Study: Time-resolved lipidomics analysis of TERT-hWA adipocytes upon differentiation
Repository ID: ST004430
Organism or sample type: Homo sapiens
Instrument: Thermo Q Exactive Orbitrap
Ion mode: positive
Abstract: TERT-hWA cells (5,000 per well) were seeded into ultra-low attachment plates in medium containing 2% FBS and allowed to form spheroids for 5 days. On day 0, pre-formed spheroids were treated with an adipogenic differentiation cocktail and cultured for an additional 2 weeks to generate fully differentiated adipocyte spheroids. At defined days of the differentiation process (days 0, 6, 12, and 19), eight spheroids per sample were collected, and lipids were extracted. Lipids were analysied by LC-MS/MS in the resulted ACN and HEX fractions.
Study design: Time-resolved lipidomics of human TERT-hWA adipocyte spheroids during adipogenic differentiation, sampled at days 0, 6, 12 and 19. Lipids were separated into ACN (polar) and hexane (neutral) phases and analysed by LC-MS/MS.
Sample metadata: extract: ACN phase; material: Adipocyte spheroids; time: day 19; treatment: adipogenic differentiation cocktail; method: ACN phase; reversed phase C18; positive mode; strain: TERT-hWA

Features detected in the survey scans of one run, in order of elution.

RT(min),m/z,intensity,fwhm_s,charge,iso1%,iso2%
34.16,362.2546,1.0e4,68,-,-,-
34.16,379.2527,9.4e3,16,-,-,-
34.16,296.1863,9.3e3,19,-,-,-
34.16,698.7332,8.8e3,19,-,-,-
34.16,342.2646,8.8e3,19,-,-,-
34.20,260.0020,9.9e3,46,-,-,-
34.20,258.9082,8.1e3,24,-,-,-
34.25,388.2702,1.1e4,103,-,-,-
34.25,385.8130,1.0e4,62,-,-,-
34.25,386.2546,1.0e4,65,-,-,-
34.25,429.7936,7.5e3,22,-,-,-
34.29,504.7463,1.0e4,65,-,-,-
34.29,636.7034,9.7e3,41,-,-,-
34.34,296.8748,1.1e4,57,-,-,-
34.39,330.1708,1.0e4,43,-,-,-
34.47,610.1855,1.1e4,19,-,-,-
34.47,374.2182,1.1e4,27,-,-,-
34.52,600.6724,1.0e4,90,-,-,-
34.52,376.2703,9.1e3,49,-,-,-
34.61,413.2670,1.1e4,54,-,-,-
34.61,516.6988,9.7e3,32,-,-,-
34.65,337.3148,1.1e4,27,-,-,-
34.65,298.2019,9.4e3,13,-,-,-
